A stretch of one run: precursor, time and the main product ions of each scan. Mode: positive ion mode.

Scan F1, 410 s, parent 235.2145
strong (>30%): 235.212
medium (5-30%): 212.975 218.120 230.898 230.923
weak (<5%): 123.075 178.962

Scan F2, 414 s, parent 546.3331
strong (>30%): 263.043 375.169 431.235 487.298
medium (5-30%): 195.810 264.069 265.050 302.241 314.895 319.109 320.107 354.222 376.136 376.171 432.239 442.821 488.294 503.087

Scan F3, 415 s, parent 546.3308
strong (>30%): 319.110 375.170 431.229 487.296
medium (5-30%): 119.072 235.097 263.047 264.058 319.138 376.170 377.175 377.252 432.217 488.279 488.314 489.251 489.304 490.259

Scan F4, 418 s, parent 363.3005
strong (>30%): 345.272 345.301 363.296
medium (5-30%): 114.086 194.076 283.090 321.235 346.086 346.225 361.267

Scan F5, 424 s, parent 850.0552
strong (>30%): 808.003 850.045
medium (5-30%): 155.981 179.065 320.921 471.979 485.108 496.300 543.963 563.964 623.943 647.397 675.977 807.793 807.899 809.006 809.965 810.023

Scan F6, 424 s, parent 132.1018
strong (>30%): 86.096 132.101

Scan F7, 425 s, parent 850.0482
strong (>30%): 808.002 850.053
medium (5-30%): 205.977 216.946 303.137 359.944 471.909 472.955 544.949 563.958 572.389 675.974 676.003 801.581 807.940 808.984 809.041 810.019

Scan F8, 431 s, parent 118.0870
strong (>30%): 118.087
medium (5-30%): 117.053 118.058
weak (<5%): 118.224

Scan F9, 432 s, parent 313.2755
strong (>30%): 313.273
medium (5-30%): 109.084 125.095 210.101 239.231 257.249 258.232
weak (<5%): 183.058

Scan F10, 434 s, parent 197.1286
strong (>30%): 197.125
medium (5-30%): 96.077 169.100 169.115 169.140 180.102

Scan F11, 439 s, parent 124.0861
strong (>30%): 124.087
medium (5-30%): 95.090 116.972

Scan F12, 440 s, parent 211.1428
strong (>30%): 86.098 105.037 183.145

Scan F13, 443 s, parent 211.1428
strong (>30%): 211.140
medium (5-30%): 98.038 98.061 183.109 183.131 183.146 193.158

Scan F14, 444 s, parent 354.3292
strong (>30%): 97.108 117.078 177.145 212.201 228.191 319.282 330.834 331.295 332.298 336.334 337.321
medium (5-30%): 98.068 155.078 193.150 249.217 254.241 337.279 351.985

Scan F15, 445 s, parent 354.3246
strong (>30%): 331.301
medium (5-30%): 91.055 95.020 99.063 135.082 140.148 142.898 211.169 217.136 235.196 252.985 313.271 319.302 332.305 332.330 337.321 349.325 352.342

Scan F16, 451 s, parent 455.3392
strong (>30%): 455.336
medium (5-30%): 239.092 293.864 391.334 453.291

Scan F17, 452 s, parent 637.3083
strong (>30%): 525.181 581.233 637.301
medium (5-30%): 163.140 203.114 227.044 254.980 263.162 285.155 337.023 338.030 338.994 393.054 393.082 553.268 581.152 582.234 583.249

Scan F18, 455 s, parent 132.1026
strong (>30%): 86.098 132.101

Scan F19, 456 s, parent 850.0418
strong (>30%): 807.997 850.047
medium (5-30%): 175.988 232.904 236.907 237.972 262.087 269.096 319.941 326.076 360.917 451.940 458.932 575.645 635.980 675.986 808.951 809.019

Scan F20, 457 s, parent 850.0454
strong (>30%): 808.007 850.054
medium (5-30%): 155.087 190.935 219.104 289.939 298.898 299.916 319.938 337.953 359.935 450.947 583.991 675.991 807.679 808.634 808.958 809.010

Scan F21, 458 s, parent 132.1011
strong (>30%): 132.103
medium (5-30%): 86.100

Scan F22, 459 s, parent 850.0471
strong (>30%): 807.996 809.009
medium (5-30%): 216.953 245.937 250.907 299.923 301.214 313.205 319.915 331.212 368.989 543.958 564.358 581.186 655.966 675.997 676.993 807.880

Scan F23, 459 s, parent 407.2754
strong (>30%): 407.274
medium (5-30%): 196.099 197.129 295.044 313.737 327.046 342.873 349.291 389.272
weak (<5%): 211.144

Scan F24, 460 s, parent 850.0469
strong (>30%): 808.005
medium (5-30%): 229.937 238.894 244.933 245.937 254.819 256.964 266.913 299.924 319.908 347.264 360.921 675.980 789.107 807.855 809.012 814.390 850.044

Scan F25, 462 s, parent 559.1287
strong (>30%): 225.077 300.060 313.923 373.113 559.130
medium (5-30%): 95.085 164.929 223.060 270.988 299.141 302.013 358.331 362.189 371.101 374.095 445.251 514.363 556.552

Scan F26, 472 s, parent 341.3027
strong (>30%): 95.086 97.105 195.098 229.158 303.250 322.784 339.186 339.247
medium (5-30%): 110.110 225.020

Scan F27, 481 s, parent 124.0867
strong (>30%): 124.087
medium (5-30%): 123.090 124.062

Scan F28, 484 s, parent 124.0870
strong (>30%): 124.088
medium (5-30%): 124.031

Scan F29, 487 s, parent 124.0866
strong (>30%): 124.087
medium (5-30%): 107.086

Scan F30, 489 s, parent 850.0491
strong (>30%): 675.982 808.017
medium (5-30%): 177.047 227.927 228.880 245.940 247.936 254.959 311.149 329.976 348.984 359.920 368.971 423.317 462.978 523.961 807.929 809.010

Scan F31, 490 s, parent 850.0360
strong (>30%): 808.001
medium (5-30%): 125.005 175.982 227.933 247.230 281.098 299.911 310.351 359.926 461.795 520.091 563.107 675.992 788.945 808.094 809.007 810.000 850.041

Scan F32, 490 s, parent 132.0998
strong (>30%): 86.098 132.099
medium (5-30%): 121.960

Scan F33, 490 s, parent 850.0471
strong (>30%): 807.989 850.055
medium (5-30%): 165.944 216.952 227.924 227.944 232.924 236.968 276.964 277.958 299.930 329.872 543.966 564.631 635.928 676.003 808.984 809.018

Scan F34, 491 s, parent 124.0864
strong (>30%): 124.087
medium (5-30%): 123.084 123.100 124.009 124.061
weak (<5%): 124.040

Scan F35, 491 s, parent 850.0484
strong (>30%): 808.006 850.050
medium (5-30%): 193.992 236.954 246.917 247.932 248.916 297.935 320.849 324.980 348.958 543.960 563.335 564.969 584.927 675.960 675.971 808.989

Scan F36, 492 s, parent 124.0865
strong (>30%): 124.085
medium (5-30%): 123.083 124.024

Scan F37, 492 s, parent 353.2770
strong (>30%): 125.098 243.203 279.145 331.339
medium (5-30%): 349.761

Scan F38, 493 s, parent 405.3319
strong (>30%): 405.335
medium (5-30%): 348.137 367.178 403.214
weak (<5%): 275.118 275.188 387.331 387.374

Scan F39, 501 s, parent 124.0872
strong (>30%): 124.086
medium (5-30%): 90.247

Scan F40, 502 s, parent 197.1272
strong (>30%): 197.125
medium (5-30%): 80.948 91.056 140.903 154.054 169.120
weak (<5%): 170.135 195.106

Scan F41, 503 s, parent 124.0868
strong (>30%): 124.086
medium (5-30%): 123.059 124.054
weak (<5%): 124.351

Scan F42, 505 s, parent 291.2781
strong (>30%): 291.276
medium (5-30%): 176.065 191.106 232.823 264.207 276.275

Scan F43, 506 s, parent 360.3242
strong (>30%): 162.904 180.922

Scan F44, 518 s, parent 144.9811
strong (>30%): 121.965 144.980

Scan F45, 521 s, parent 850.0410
strong (>30%): 807.995
medium (5-30%): 95.054 151.945 180.950 221.953 274.931 284.790 340.895 359.019 391.930 431.859 434.939 447.088 451.959 561.960 564.996 675.979 808.993

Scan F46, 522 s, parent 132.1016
strong (>30%): 86.095 132.099
medium (5-30%): 121.956

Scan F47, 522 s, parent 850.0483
strong (>30%): 675.971 808.008 850.043
medium (5-30%): 87.048 227.907 236.957 245.934 246.906 317.047 319.932 320.909 326.965 431.933 451.945 543.935 675.861 808.918 809.002

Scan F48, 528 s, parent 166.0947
strong (>30%): 166.093
medium (5-30%): 120.064 120.085 124.089

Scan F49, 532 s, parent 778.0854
strong (>30%): 693.984 778.079
medium (5-30%): 178.921 235.984 297.932 337.937 441.303 445.170 469.974 541.973 561.908 562.001 563.956 564.957 736.046 736.992 737.038 775.561

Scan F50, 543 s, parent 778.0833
strong (>30%): 693.908 693.989 736.020 778.086
medium (5-30%): 116.079 276.966 317.918 329.198 384.151 412.244 477.208 495.268 498.287 607.385 608.387 663.441 695.932 737.012

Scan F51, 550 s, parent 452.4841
strong (>30%): 86.100 203.070 204.015 209.187 228.232 238.086 256.081 295.125 298.289 313.318 391.206 424.363
medium (5-30%): 405.171

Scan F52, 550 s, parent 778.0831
strong (>30%): 371.090 561.952 693.998 736.057
medium (5-30%): 118.069 233.090 234.959 281.063 318.928 339.017 355.065 372.112 418.851 430.088 445.121 693.945 695.010 738.057

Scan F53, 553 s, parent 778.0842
strong (>30%): 693.999 694.997 736.036 778.073
medium (5-30%): 176.133 251.076 267.123 284.028 289.964 365.245 390.106 434.974 445.100 446.109 496.263 581.973 635.340 693.869

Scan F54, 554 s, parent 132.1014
strong (>30%): 132.101
medium (5-30%): 86.092

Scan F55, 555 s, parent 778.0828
strong (>30%): 693.992
medium (5-30%): 227.112 284.814 291.215 317.936 319.212 328.966 409.959 430.076 513.956 561.977 681.647 694.960 696.019 736.041 737.044 776.001 778.080

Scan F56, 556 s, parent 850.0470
strong (>30%): 807.998 850.048
medium (5-30%): 114.093 175.140 309.242 407.280 563.937 675.980 809.002
weak (<5%): 173.990 259.944 291.227 411.983 431.951 433.951 447.956 495.925 627.978

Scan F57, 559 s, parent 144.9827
strong (>30%): 86.095 121.966
medium (5-30%): 131.964

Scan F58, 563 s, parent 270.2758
strong (>30%): 270.274
medium (5-30%): 118.056 124.085 230.117 253.097
weak (<5%): 267.015

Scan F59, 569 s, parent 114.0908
strong (>30%): 114.092
medium (5-30%): 114.049 114.064
weak (<5%): 113.420

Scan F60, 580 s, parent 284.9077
strong (>30%): 243.862 261.893 262.905
medium (5-30%): 116.973 126.973 171.170 198.051 202.864 203.869 204.857 210.884 256.899 263.856 263.886 267.135 279.896 280.926 283.190

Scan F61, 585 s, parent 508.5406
strong (>30%): 508.539
medium (5-30%): 82.989 154.061 197.130 212.142 226.216 237.086 254.246 256.268 271.255 271.277 282.281 284.291 295.118 299.317 394.179 412.081 506.312

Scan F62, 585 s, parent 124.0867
strong (>30%): 124.085
weak (<5%): 116.967

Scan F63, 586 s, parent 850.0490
strong (>30%): 808.010 809.000
medium (5-30%): 228.857 236.948 244.163 287.999 319.939 328.959 329.938 429.950 471.953 496.860 563.979 635.974 675.986 695.997 807.903 808.947

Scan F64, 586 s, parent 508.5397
strong (>30%): 508.545
medium (5-30%): 132.107 183.212 225.236 254.247 256.223 282.240 285.301 447.407
weak (<5%): 184.100 211.147 253.233 253.254 255.257 256.252 282.281 359.187 447.273

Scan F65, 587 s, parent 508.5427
strong (>30%): 508.544
medium (5-30%): 256.268 271.269 282.240
weak (<5%): 131.084 167.068 254.193 254.237 257.265 265.188 282.274 284.264 285.287 421.134 447.401 464.923 498.834 506.484

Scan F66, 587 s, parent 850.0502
strong (>30%): 808.011 850.048
medium (5-30%): 224.066 227.928 237.101 299.930 318.916 352.235 429.951 447.146 451.961 539.421 544.974 563.974 608.426 675.957 675.993 809.052

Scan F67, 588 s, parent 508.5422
strong (>30%): 508.544
medium (5-30%): 256.262
weak (<5%): 113.063 117.076 233.115 244.233 254.237 257.267 264.078 271.256 285.268 297.135 311.182 340.053 349.972 392.959 393.235 490.159

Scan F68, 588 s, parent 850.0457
strong (>30%): 807.992
medium (5-30%): 197.011 246.929 248.920 268.910 276.961 317.936 320.908 356.067 359.027 442.019 472.942 523.942 563.958 655.971 675.977 807.876 808.997

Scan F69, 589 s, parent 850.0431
strong (>30%): 808.004 850.042
medium (5-30%): 246.914 258.963 259.252 317.945 350.974 363.000 429.085 431.950 471.930 543.970 675.976 696.922 807.875 808.985 809.019 810.002

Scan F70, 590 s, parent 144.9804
strong (>30%): 121.968 144.980

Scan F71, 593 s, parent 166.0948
strong (>30%): 166.096
medium (5-30%): 125.086

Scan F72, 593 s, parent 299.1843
strong (>30%): 141.090 181.088 239.132 271.075 297.190

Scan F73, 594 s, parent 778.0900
strong (>30%): 225.927 693.992 694.994 736.038
medium (5-30%): 226.875 235.976 243.943 248.910 273.931 276.969 319.937 340.155 355.077 369.214 409.940 425.306 541.964 549.027

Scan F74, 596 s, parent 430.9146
strong (>30%): 158.960 226.948
medium (5-30%): 90.980 226.896 268.050 270.069 294.944 304.272 306.902 362.933 363.908 365.985 388.184 429.325
weak (<5%): 227.955 320.051

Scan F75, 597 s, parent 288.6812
strong (>30%): 116.072
medium (5-30%): 110.074 117.063 124.090 178.125 206.093 212.864 223.124 226.878 234.141 251.146 252.873 258.881 263.874 264.892 281.894 283.948 284.893

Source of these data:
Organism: Staphylococcus saprophyticus
MS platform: maXis
Setting: healthy human skin isolate
Medium: Tryptic Soy Broth
Extract: methanol
Material: bacterial culture supernatant extract
Data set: Staphylococcus healthy skin isolates
Repository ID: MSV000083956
